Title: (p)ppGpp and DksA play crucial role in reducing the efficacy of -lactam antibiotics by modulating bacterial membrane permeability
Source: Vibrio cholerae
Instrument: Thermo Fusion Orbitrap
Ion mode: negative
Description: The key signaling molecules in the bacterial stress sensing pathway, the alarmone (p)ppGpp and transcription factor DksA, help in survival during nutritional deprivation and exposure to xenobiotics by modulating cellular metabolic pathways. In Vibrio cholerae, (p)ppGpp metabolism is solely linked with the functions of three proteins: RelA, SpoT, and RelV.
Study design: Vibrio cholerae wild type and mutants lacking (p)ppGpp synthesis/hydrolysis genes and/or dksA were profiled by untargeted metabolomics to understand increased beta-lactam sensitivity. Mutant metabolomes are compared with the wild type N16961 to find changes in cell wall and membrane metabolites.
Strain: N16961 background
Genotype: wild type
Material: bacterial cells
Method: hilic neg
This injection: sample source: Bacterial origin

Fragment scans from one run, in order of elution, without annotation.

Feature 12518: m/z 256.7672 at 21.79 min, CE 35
ions = [(59.0135, 68.46), (85.9067, 10.39), (106.0653, 11.46), (108.9016, 100.00), (132.1401, 10.55), (163.9715, 10.94), (178.9827, 11.02), (249.7235, 13.50)]

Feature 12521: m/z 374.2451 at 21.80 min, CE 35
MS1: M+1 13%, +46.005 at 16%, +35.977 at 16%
ions = [(59.0133, 41.04), (63.9589, 14.21), (92.9274, 17.18), (98.9400, 13.45), (108.9014, 18.84), (108.9177, 13.57), (149.9992, 19.30), (150.0055, 17.07), (288.1021, 13.75), (374.2441, 100.00)]

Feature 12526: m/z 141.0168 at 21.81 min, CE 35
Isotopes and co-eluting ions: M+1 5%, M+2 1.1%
ions = [(59.0135, 100.00)]

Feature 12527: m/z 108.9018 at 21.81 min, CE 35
ions = [(84.0851, 100.00), (85.8660, 94.29), (90.8654, 99.41), (95.0765, 99.37)]

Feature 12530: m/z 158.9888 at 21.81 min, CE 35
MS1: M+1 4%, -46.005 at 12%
ions = [(59.0135, 100.00), (61.0176, 4.68)]

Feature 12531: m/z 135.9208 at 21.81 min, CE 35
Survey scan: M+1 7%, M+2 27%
ions = [(61.9880, 100.00), (76.3608, 13.24), (82.5451, 14.12), (113.5430, 14.20), (115.6478, 13.66), (115.7615, 12.99), (128.6015, 13.05), (132.1589, 12.51)]

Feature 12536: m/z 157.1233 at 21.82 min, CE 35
ions = [(59.0135, 100.00)]

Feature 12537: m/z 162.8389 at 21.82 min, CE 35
ions = [(61.9880, 100.00), (129.9129, 12.17), (160.1621, 13.57), (162.8385, 39.89)]

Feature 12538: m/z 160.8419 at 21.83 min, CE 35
ions = [(59.0134, 100.00), (60.9927, 52.25), (61.9878, 46.88), (81.9904, 47.19), (101.0601, 54.44), (123.8837, 48.44), (149.9782, 56.40), (149.9845, 57.81), (149.9971, 61.08), (160.8417, 65.82)]

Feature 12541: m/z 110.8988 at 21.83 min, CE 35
ions = [(57.1011, 78.96), (58.7951, 80.42), (63.4692, 83.01), (77.5972, 80.52), (79.3254, 89.70), (98.6597, 100.00)]

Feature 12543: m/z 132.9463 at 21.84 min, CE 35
ions = [(55.9681, 18.38), (59.0135, 100.00), (118.0467, 25.07), (127.9413, 22.35)]

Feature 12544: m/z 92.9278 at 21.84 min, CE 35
ions = [(53.0388, 60.99), (59.0135, 83.94), (64.0063, 81.49), (65.0141, 94.14), (65.9982, 100.00), (88.1078, 57.32)]

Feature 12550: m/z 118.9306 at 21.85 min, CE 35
ions = [(59.0135, 100.00)]

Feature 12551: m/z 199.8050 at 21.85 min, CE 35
ions = [(61.9878, 51.66), (87.9305, 14.58), (100.0492, 15.28), (105.0220, 13.66), (162.8389, 100.00), (164.8357, 76.81), (175.8147, 15.65), (199.8043, 42.99)]

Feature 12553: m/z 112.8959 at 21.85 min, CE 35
ions = [(50.1303, 68.41), (50.4126, 72.12), (51.9547, 63.04), (56.3963, 69.19), (67.9338, 72.36), (68.9953, 100.00)]

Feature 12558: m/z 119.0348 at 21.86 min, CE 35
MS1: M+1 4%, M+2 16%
ions = [(59.0135, 100.00)]

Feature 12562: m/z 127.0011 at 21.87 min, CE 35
ions = [(55.9182, 10.79), (59.0135, 100.00), (64.0899, 11.58), (102.1182, 10.64), (110.8939, 11.19), (114.1246, 13.21), (120.9721, 13.11)]

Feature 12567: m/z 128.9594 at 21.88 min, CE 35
ions = [(50.0625, 91.11), (53.7637, 83.01), (57.4940, 80.13), (60.3912, 81.84), (62.6115, 100.00), (65.2212, 74.56), (75.9811, 87.99), (95.7643, 84.67)]

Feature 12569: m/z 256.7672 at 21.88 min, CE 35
ions = [(59.0135, 62.84), (72.9053, 11.88), (76.9352, 11.79), (108.9016, 100.00), (132.9740, 11.04), (251.1442, 12.27)]

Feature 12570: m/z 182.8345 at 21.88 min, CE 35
ions = [(58.0286, 50.15), (69.0184, 50.34), (86.0903, 50.63), (89.1183, 43.21), (108.9014, 100.00), (124.1616, 49.49), (163.1795, 49.76)]

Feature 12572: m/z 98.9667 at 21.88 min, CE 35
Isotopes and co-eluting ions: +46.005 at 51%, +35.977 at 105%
ions = [(50.8231, 30.86), (52.7234, 35.74), (59.4499, 35.62), (60.9926, 100.00), (64.2706, 32.15), (67.9376, 33.74), (74.3408, 37.89), (80.8332, 34.20), (89.0607, 39.97), (93.8414, 33.50)]

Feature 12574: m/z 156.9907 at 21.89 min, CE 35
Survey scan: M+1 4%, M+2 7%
ions = [(59.0135, 100.00)]

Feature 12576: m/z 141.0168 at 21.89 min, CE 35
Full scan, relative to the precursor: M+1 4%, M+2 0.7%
ions = [(59.0135, 100.00)]

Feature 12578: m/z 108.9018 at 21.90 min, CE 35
ions = [(52.9043, 100.00), (57.9498, 90.62), (57.9606, 97.27), (60.0039, 82.76), (65.8944, 99.46), (66.0135, 97.36), (76.1110, 86.43)]

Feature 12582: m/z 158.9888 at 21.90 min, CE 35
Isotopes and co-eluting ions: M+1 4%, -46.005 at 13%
ions = [(59.0135, 100.00), (60.0167, 3.59), (61.0177, 6.43)]

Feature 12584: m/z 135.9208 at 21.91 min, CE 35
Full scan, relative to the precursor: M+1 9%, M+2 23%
ions = [(61.9861, 14.18), (61.9880, 100.00), (66.7959, 15.62), (67.6318, 15.81), (74.2770, 14.86), (82.6358, 13.33), (84.3641, 15.54), (96.7457, 15.08), (107.0497, 16.77), (133.5570, 16.39)]

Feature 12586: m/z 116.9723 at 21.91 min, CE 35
ions = [(59.0134, 98.97), (71.9022, 22.11), (75.0083, 31.49), (99.9252, 100.00)]

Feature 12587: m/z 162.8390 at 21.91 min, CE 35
ions = [(61.9880, 100.00), (74.4784, 21.15), (85.8419, 17.58), (100.7321, 18.38), (112.6408, 16.04), (116.1985, 18.80), (120.2790, 16.06), (120.5150, 17.49), (148.6832, 17.66), (162.8386, 44.21)]

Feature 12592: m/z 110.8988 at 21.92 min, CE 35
ions = [(52.5008, 75.24), (52.9110, 76.61), (52.9293, 76.07), (53.9055, 85.55), (65.5972, 85.79), (80.6321, 74.02), (108.5117, 100.00)]

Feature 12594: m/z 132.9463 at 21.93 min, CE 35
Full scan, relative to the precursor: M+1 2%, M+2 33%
ions = [(57.0831, 24.28), (59.0134, 100.00), (65.0792, 24.11), (73.0200, 29.79)]

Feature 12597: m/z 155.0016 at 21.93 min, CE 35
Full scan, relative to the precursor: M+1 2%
ions = [(59.0135, 100.00)]

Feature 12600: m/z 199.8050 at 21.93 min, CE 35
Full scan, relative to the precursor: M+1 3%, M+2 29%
ions = [(61.9879, 26.34), (82.1122, 11.74), (108.0684, 12.19), (162.8386, 100.00), (164.8356, 95.65)]

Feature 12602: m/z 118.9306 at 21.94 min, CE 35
ions = [(59.0135, 100.00)]

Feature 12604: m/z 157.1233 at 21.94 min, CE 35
ions = [(59.0135, 100.00)]

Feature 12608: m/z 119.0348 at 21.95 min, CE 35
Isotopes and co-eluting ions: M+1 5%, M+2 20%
ions = [(59.0135, 100.00)]

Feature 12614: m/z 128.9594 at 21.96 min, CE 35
ions = [(52.2203, 100.00), (54.5800, 84.73), (55.3496, 85.22), (58.9526, 91.63), (66.4416, 94.56), (74.0882, 81.84)]

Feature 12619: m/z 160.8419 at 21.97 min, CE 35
ions = [(59.0133, 100.00), (91.9392, 68.80), (109.0032, 69.97), (143.9383, 63.87), (160.8411, 86.23)]

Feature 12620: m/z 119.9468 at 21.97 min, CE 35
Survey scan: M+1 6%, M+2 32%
ions = [(59.0135, 100.00), (60.0168, 6.99)]

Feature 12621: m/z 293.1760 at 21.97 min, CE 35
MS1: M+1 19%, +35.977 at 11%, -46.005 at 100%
ions = [(67.0979, 11.49), (84.0636, 11.29), (131.0410, 10.96), (177.0918, 12.72), (184.8131, 10.38), (205.1221, 13.84), (220.1464, 48.58), (221.1542, 100.00), (227.1760, 11.83), (236.1047, 57.08)]

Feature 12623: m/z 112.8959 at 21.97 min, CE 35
ions = [(54.2141, 100.00), (58.0771, 79.54), (72.4898, 86.96), (74.7057, 98.29)]

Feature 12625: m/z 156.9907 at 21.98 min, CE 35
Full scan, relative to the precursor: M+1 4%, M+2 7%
ions = [(59.0135, 100.00)]

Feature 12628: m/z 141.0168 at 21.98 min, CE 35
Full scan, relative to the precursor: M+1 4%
ions = [(59.0135, 100.00)]

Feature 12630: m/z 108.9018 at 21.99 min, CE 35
ions = [(56.5693, 90.72), (61.4060, 100.00), (91.1485, 91.06), (95.9311, 88.77), (101.2122, 93.46), (105.1446, 92.92)]

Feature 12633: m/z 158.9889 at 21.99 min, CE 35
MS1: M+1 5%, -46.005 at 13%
ions = [(59.0135, 100.00), (60.0166, 3.57), (61.0175, 3.88)]

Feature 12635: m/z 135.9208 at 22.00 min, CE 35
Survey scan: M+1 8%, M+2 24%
ions = [(61.9880, 100.00), (76.0228, 11.72), (102.0835, 14.27), (106.0353, 14.21)]

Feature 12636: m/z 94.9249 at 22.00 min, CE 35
ions = [(52.2251, 32.32), (65.4324, 33.54), (69.7470, 30.47), (76.9695, 100.00), (78.1308, 29.74), (79.6107, 33.15)]

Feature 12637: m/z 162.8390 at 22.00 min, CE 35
ions = [(61.9880, 100.00), (75.9289, 13.06), (147.8818, 13.21), (162.8385, 17.38)]

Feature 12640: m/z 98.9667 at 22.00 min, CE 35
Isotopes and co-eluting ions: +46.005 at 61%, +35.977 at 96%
ions = [(53.5453, 35.28), (60.9926, 100.00), (92.9131, 35.38)]

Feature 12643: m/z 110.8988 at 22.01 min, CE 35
ions = [(54.6261, 68.80), (57.3623, 77.10), (61.3600, 76.27), (65.7187, 100.00), (68.4583, 79.30), (82.0267, 70.61), (85.6616, 71.39), (106.7211, 80.66)]

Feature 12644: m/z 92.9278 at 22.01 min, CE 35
ions = [(59.0134, 100.00), (65.0140, 79.54), (80.8920, 69.04), (89.7944, 67.33)]

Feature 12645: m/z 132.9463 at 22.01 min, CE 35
ions = [(50.2552, 24.57), (59.0134, 100.00), (61.1881, 22.41), (84.8567, 20.40)]

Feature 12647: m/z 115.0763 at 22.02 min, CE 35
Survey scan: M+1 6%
ions = [(58.4086, 89.70), (65.3947, 80.08), (68.5501, 92.92), (80.6429, 100.00), (89.1274, 78.37), (89.8780, 95.51)]

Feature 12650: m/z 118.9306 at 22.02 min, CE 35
ions = [(59.0135, 100.00)]

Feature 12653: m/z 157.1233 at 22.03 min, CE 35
ions = [(59.0135, 100.00)]

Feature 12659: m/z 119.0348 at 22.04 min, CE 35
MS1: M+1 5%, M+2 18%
ions = [(59.0135, 100.00)]

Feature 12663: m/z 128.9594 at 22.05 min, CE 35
ions = [(57.5161, 77.78), (57.9201, 88.53), (60.2488, 67.72), (63.2715, 100.00), (64.2933, 99.46), (66.6399, 80.22), (69.2373, 78.76), (113.0067, 79.88), (123.2040, 73.34), (126.1634, 77.20)]

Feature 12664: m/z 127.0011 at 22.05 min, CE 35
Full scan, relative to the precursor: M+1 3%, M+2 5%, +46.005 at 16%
ions = [(55.9509, 12.18), (59.0135, 100.00), (60.9537, 9.94), (108.0690, 11.26)]

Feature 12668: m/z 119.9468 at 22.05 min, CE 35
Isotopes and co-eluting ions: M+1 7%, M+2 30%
ions = [(59.0135, 100.00), (60.0168, 6.49)]

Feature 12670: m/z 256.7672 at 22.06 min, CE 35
ions = [(59.0135, 78.91), (79.0732, 12.85), (91.9450, 11.35), (96.9537, 10.78), (108.9016, 100.00), (161.0064, 12.85)]

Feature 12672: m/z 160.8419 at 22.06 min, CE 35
ions = [(54.6182, 51.51), (55.7440, 50.15), (59.0134, 100.00), (72.4289, 47.58), (89.1810, 50.78), (160.8417, 73.19)]

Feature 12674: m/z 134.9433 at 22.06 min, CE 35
ions = [(59.0135, 100.00), (73.9932, 42.73), (98.1362, 41.31), (99.9251, 59.99), (117.8469, 52.48)]

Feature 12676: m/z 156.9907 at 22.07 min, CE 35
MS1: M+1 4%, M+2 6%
ions = [(59.0135, 100.00)]

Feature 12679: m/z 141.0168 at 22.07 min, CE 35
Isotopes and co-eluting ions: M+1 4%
ions = [(59.0135, 100.00)]

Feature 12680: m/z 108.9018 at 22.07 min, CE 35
ions = [(54.3000, 87.06), (58.1902, 93.55), (67.0322, 85.69), (70.9631, 100.00), (89.4759, 88.23), (93.6893, 81.98)]

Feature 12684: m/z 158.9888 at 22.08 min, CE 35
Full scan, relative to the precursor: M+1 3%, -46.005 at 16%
ions = [(59.0135, 100.00), (61.0176, 5.03)]

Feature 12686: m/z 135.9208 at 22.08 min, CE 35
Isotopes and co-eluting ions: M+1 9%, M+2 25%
ions = [(51.3614, 12.85), (53.0895, 10.80), (54.6199, 11.63), (56.7270, 13.02), (61.9880, 100.00), (70.4578, 13.45), (104.9371, 14.71), (112.7997, 14.03), (113.6159, 12.66)]

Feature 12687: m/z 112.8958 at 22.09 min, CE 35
ions = [(56.6334, 43.75), (66.4884, 38.72), (68.8821, 50.10), (68.9952, 100.00), (69.0729, 51.07), (92.5757, 47.02), (107.2406, 46.90)]

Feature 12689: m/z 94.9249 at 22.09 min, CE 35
ions = [(53.4249, 16.28), (53.4683, 17.60), (54.3369, 18.04), (59.7752, 15.92), (63.4636, 16.61), (66.3765, 17.85), (75.3588, 20.36), (76.9697, 100.00), (80.2401, 19.03), (88.4127, 17.79)]

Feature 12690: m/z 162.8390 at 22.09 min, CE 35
ions = [(53.0001, 17.02), (61.9880, 100.00), (77.8889, 17.83), (162.8384, 53.56)]

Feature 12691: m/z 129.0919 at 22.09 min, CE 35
ions = [(53.4660, 94.19), (54.6842, 79.10), (55.8068, 90.92), (61.1864, 85.99), (62.3869, 100.00), (69.4690, 88.33), (76.8842, 90.28), (88.9645, 82.28), (129.0919, 84.42)]

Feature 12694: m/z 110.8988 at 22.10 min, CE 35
ions = [(55.1799, 89.70), (61.4351, 84.91), (63.9669, 87.06), (65.8426, 90.72), (66.0175, 80.08), (68.1098, 100.00), (69.8971, 81.74), (70.4403, 82.28)]

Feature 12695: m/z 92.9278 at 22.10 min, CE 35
ions = [(55.0142, 50.88), (57.0466, 46.00), (59.0134, 100.00), (65.0141, 68.95), (65.9978, 68.65), (70.9754, 41.09), (89.9160, 46.63)]

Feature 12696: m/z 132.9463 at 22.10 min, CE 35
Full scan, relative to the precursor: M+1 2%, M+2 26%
ions = [(58.9706, 26.88), (59.0133, 100.00), (66.0592, 27.25), (87.8617, 25.98), (117.0670, 33.52)]

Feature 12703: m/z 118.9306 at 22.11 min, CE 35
ions = [(59.0135, 100.00)]

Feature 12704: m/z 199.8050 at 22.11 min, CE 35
ions = [(56.9569, 14.50), (59.9610, 15.36), (61.9880, 30.59), (64.9038, 17.35), (81.0704, 16.96), (110.0313, 23.21), (162.8386, 75.39), (164.8354, 100.00), (168.8441, 16.25), (199.8048, 48.75)]

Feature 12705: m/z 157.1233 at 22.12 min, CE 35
ions = [(59.0135, 100.00)]

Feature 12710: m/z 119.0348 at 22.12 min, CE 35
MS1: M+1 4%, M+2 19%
ions = [(59.0135, 100.00)]

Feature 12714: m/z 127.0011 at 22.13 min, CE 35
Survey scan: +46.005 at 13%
ions = [(56.9735, 9.27), (59.0136, 100.00), (92.1153, 11.36), (104.9770, 10.14)]

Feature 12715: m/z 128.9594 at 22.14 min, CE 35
ions = [(51.2296, 98.16), (52.4810, 90.74), (55.2302, 87.99), (60.5683, 86.57), (65.8434, 86.57), (68.6794, 90.53), (73.1124, 100.00)]

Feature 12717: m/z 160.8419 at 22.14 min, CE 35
ions = [(50.9322, 28.86), (59.0134, 57.96), (157.9523, 32.42), (160.8415, 100.00)]

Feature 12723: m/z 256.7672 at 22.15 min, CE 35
ions = [(53.9833, 11.38), (59.0135, 56.84), (88.9784, 12.55), (108.9015, 100.00), (178.9829, 14.59), (195.8587, 13.51), (195.9388, 12.08), (229.0900, 14.14), (243.8560, 12.05)]

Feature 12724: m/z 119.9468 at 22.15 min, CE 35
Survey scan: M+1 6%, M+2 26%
ions = [(59.0135, 100.00), (60.0168, 6.95)]

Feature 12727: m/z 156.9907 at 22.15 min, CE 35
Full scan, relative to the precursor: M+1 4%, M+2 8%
ions = [(59.0135, 100.00)]

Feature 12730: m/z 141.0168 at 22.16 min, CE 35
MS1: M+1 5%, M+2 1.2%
ions = [(59.0135, 100.00)]

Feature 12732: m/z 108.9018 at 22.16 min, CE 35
ions = [(51.5963, 95.79), (63.4696, 91.37), (73.1576, 83.98), (85.8972, 100.00), (98.4124, 90.95)]

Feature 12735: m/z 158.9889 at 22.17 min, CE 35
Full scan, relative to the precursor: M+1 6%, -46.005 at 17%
ions = [(59.0135, 100.00), (60.0167, 3.52), (61.0176, 4.36)]

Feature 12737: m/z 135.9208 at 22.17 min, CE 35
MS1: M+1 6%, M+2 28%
ions = [(52.2671, 16.39), (55.1795, 21.31), (61.9881, 100.00), (63.6984, 18.24), (92.2193, 24.21), (104.6630, 19.76), (112.3034, 19.10), (114.0283, 18.99), (121.3713, 22.41)]

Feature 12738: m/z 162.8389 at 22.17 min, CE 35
ions = [(61.9880, 100.00), (134.9307, 16.70), (135.0444, 21.96), (138.0864, 18.42), (162.8389, 29.52)]

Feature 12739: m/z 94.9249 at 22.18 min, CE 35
ions = [(76.9695, 100.00), (88.0273, 29.49)]

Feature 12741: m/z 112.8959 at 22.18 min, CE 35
ions = [(68.9952, 100.00), (75.0549, 52.78), (84.0683, 62.26)]

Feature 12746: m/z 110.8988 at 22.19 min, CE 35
ions = [(50.4230, 81.20), (54.6598, 79.39), (66.0889, 84.62), (88.7963, 81.25), (89.6184, 82.71), (99.1329, 100.00)]

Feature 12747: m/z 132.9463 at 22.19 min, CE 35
ions = [(51.1407, 36.94), (58.2925, 35.69), (59.0133, 100.00), (87.8991, 33.98), (92.8434, 36.91), (93.6031, 37.33)]

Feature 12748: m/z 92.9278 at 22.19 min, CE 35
ions = [(52.3755, 41.87), (55.5155, 40.58), (59.0134, 100.00), (62.0905, 37.62), (63.2665, 50.34), (65.0141, 97.85), (70.3649, 44.19), (72.5900, 39.26), (90.2939, 49.10)]

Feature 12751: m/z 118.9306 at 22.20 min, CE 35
ions = [(59.0135, 100.00)]

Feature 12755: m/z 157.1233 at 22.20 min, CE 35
ions = [(59.0135, 100.00)]

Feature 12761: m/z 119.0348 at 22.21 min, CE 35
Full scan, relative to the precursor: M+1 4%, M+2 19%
ions = [(59.0135, 100.00)]

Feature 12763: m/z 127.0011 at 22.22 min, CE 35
ions = [(59.0135, 100.00), (79.9748, 8.83), (106.0305, 9.91), (114.8597, 11.01)]

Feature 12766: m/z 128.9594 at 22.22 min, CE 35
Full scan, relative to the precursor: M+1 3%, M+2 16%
ions = [(56.1980, 92.82), (63.2625, 100.00), (63.3214, 79.59), (69.8376, 82.37), (72.7880, 84.77)]

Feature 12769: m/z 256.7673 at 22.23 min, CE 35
ions = [(53.9454, 10.22), (58.9962, 9.41), (59.0136, 53.86), (108.9016, 100.00)]

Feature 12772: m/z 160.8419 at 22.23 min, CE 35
ions = [(50.9983, 47.75), (56.9414, 45.95), (59.0134, 45.61), (65.0410, 48.39), (65.0923, 42.48), (102.0383, 49.98), (106.9187, 46.14), (134.8267, 40.62), (160.8412, 100.00)]

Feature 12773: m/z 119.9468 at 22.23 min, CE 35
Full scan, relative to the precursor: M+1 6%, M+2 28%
ions = [(59.0135, 100.00), (60.0168, 6.84)]

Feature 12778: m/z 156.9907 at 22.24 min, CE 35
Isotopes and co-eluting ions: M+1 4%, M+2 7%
ions = [(59.0135, 100.00)]

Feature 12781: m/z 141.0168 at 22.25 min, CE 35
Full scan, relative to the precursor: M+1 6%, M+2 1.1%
ions = [(59.0135, 100.00)]

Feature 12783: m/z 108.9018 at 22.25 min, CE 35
ions = [(52.2415, 85.40), (58.5814, 100.00), (68.6074, 68.70), (68.6184, 77.49), (71.6786, 76.95), (77.7400, 87.16), (79.9613, 83.25), (85.7821, 80.22), (97.5694, 91.16), (106.9901, 87.84)]

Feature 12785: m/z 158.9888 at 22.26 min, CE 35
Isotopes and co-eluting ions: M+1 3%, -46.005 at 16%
ions = [(59.0135, 100.00), (61.0176, 5.07)]

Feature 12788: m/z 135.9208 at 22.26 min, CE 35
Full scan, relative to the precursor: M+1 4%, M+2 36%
ions = [(50.9004, 15.91), (51.2562, 15.86), (52.3190, 16.93), (55.7695, 19.09), (61.9881, 100.00), (63.4431, 16.17), (64.2811, 15.70), (69.3809, 18.90), (119.7026, 19.23), (125.3594, 16.24)]

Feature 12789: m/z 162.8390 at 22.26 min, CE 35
ions = [(61.9881, 100.00), (67.0903, 11.78), (162.8385, 29.59)]

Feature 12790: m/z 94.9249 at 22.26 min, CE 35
ions = [(62.2286, 31.18), (76.9695, 100.00), (79.2182, 31.45), (84.4572, 37.87), (89.0459, 37.87)]

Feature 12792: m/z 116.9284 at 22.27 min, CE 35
ions = [(59.0133, 100.00), (73.0289, 27.05), (99.9252, 98.34), (116.9279, 45.58)]

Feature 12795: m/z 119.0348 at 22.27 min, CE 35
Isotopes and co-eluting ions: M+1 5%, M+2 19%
ions = [(59.0135, 100.00)]

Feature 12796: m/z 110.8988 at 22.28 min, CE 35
ions = [(71.4573, 87.40), (72.5489, 100.00), (77.1904, 87.84), (78.3328, 93.70), (81.1032, 89.94), (81.8035, 89.01), (85.7280, 86.87), (96.6306, 96.48)]

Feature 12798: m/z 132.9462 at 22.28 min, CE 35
ions = [(54.4159, 23.63), (59.0133, 100.00), (59.9014, 24.65), (71.8267, 25.73), (74.6668, 23.10), (77.1967, 22.86), (110.2151, 22.53), (121.1738, 30.49)]

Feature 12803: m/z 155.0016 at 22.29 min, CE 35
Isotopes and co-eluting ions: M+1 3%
ions = [(59.0135, 100.00)]

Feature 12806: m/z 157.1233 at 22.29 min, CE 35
ions = [(59.0135, 100.00)]

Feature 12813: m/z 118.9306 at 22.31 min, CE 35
ions = [(59.0135, 100.00)]

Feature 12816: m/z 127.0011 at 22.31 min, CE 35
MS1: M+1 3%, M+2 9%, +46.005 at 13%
ions = [(50.5238, 9.69), (54.9943, 10.68), (59.0135, 100.00), (59.7891, 9.95), (69.2092, 12.26), (79.2042, 9.78), (82.8236, 10.61), (84.1513, 10.38), (86.5415, 9.83), (113.7215, 10.39)]

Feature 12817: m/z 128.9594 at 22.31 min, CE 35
ions = [(58.3526, 83.74), (59.0510, 99.80), (60.6083, 84.18), (66.3695, 82.86), (81.2064, 90.67), (87.2533, 100.00), (98.0252, 74.46)]

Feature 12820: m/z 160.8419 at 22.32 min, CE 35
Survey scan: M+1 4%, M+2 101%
ions = [(59.0133, 74.76), (61.9877, 31.32), (63.0138, 30.27), (121.8932, 32.06), (122.9889, 25.95), (155.0939, 37.60), (160.8415, 100.00)]
